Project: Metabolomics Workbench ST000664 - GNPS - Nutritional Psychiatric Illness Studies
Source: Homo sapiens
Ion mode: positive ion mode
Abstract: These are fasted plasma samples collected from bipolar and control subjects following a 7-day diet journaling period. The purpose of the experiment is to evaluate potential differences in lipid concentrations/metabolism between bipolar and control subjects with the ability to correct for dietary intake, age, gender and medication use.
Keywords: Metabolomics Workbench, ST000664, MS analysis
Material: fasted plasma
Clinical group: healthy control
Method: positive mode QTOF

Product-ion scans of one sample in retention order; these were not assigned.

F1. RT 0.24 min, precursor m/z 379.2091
strong (>30%): 149.014 214.940
medium (5-30%): 172.934 196.930 232.953 256.949 256.985 258.923 258.946 379.213

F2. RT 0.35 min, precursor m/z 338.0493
strong (>30%): 177.042 179.039
medium (5-30%): 71.038 88.064 232.042 285.046
weak (<5%): 73.035 141.069 230.041 336.048

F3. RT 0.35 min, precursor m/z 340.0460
strong (>30%): 179.040 181.038
medium (5-30%): 71.039 73.036 88.064 90.061 177.044 285.044 287.041
weak (<5%): 232.044

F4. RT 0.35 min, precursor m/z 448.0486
strong (>30%): 177.041 179.040 181.038 285.047 287.041 340.045 342.044
medium (5-30%): 232.044 289.042 338.052

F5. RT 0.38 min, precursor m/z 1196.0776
strong (>30%): 292.872 958.160 1016.035 1016.433 1097.822
medium (5-30%): 114.890

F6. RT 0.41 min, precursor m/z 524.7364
strong (>30%): 112.895 114.894 268.831 270.829 278.898 292.871 294.870 426.762 524.739
medium (5-30%): 310.847

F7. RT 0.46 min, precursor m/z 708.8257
strong (>30%): 234.917 316.920 332.893 414.897 512.875 610.846 708.825
medium (5-30%): 136.940 218.942 528.841

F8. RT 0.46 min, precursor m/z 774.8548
strong (>30%): 300.945 316.919 398.924 480.925 496.900 578.896 594.878 676.881 774.846
medium (5-30%): 234.916

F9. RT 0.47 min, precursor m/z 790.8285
strong (>30%): 316.921 332.893 414.895 496.895 512.873 594.877 610.847 790.826
medium (5-30%): 234.917 692.848

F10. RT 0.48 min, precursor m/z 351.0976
strong (>30%): 351.097
medium (5-30%): 104.994 136.939 186.991 252.920 268.840 268.997
weak (<5%): 112.895 269.028 269.049

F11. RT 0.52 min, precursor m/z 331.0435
strong (>30%): 287.056 331.048
medium (5-30%): 181.066 207.043 225.054 243.069 251.031 269.044 270.949
weak (<5%): 124.007

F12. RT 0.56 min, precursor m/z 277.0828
strong (>30%): 277.086
medium (5-30%): 98.977 217.018
weak (<5%): 59.063 67.057 112.896 157.022 157.056 167.157

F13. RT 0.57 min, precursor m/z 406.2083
strong (>30%): 346.020 389.186
medium (5-30%): 105.072 106.074 121.066 122.069 268.126 269.128 302.028
weak (<5%): 284.016

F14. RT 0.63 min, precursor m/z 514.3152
strong (>30%): 514.314
medium (5-30%): 100.114 119.087 415.211
weak (<5%): 55.057 83.088 135.081 281.136 397.201 512.667

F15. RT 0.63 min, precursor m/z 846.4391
strong (>30%): 415.210 432.236
medium (5-30%): 119.087 281.138 846.436
weak (<5%): 135.082 295.118 397.199

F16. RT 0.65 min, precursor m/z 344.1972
strong (>30%): 59.064 286.143 327.081 344.196
medium (5-30%): 135.047 174.999 201.054 233.041 241.238 291.231

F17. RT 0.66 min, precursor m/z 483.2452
strong (>30%): 415.211 430.330 483.247
medium (5-30%): 69.046 119.088 150.100 198.127 412.334 447.352 448.354

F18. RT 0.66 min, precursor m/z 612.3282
strong (>30%): 198.128 612.330
medium (5-30%): 181.103 552.135
weak (<5%): 91.053 195.038 198.161 198.181 453.171 454.178

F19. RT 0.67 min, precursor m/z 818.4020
strong (>30%): 415.210 432.236
medium (5-30%): 119.088 387.178 404.209 818.410
weak (<5%): 135.083 267.124 281.138 397.205

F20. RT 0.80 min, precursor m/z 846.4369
strong (>30%): 415.210
medium (5-30%): 119.086 281.137 432.236 846.434
weak (<5%): 135.080 295.117 397.201

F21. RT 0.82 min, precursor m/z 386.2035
strong (>30%): 313.119 369.182
medium (5-30%): 83.051 257.058
weak (<5%): 175.016 227.045 369.126

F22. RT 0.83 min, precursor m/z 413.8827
strong (>30%): 119.087 133.062 207.112 267.126 280.126
medium (5-30%): 133.078 263.123 293.003 353.015 377.302

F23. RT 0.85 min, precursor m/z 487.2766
strong (>30%): 487.279
medium (5-30%): 59.063
weak (<5%): 73.076 195.033 217.016 353.256 426.948 427.014 427.210 445.020

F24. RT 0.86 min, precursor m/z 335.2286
strong (>30%): 59.062 335.232
medium (5-30%): 256.964
weak (<5%): 95.082 133.096 195.037 298.938 317.241

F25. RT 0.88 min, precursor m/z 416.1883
strong (>30%): 119.085 120.089
medium (5-30%): 135.080 136.083 399.192
weak (<5%): 91.055 107.085 133.065 282.141 343.131

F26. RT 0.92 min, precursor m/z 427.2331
strong (>30%): 59.062 427.235
medium (5-30%): 410.318
weak (<5%): 133.083 232.990 298.142 344.984 363.327 373.313 409.329

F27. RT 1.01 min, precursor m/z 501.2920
strong (>30%): 59.061 419.190 484.370
medium (5-30%): 195.030 216.955 381.246 419.181

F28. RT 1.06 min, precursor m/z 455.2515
strong (>30%): 59.063 455.253
weak (<5%): 263.128 335.195 397.195 401.343 401.994 410.890 420.324 437.336

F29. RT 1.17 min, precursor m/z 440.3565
strong (>30%): 283.174 423.323
medium (5-30%): 89.062 133.084 229.218 273.244 274.263 423.226
weak (<5%): 100.112 184.077

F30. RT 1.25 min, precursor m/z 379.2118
strong (>30%): 149.022 214.950 305.275 344.239
medium (5-30%): 57.077 95.096 100.114 101.059 305.251 362.283
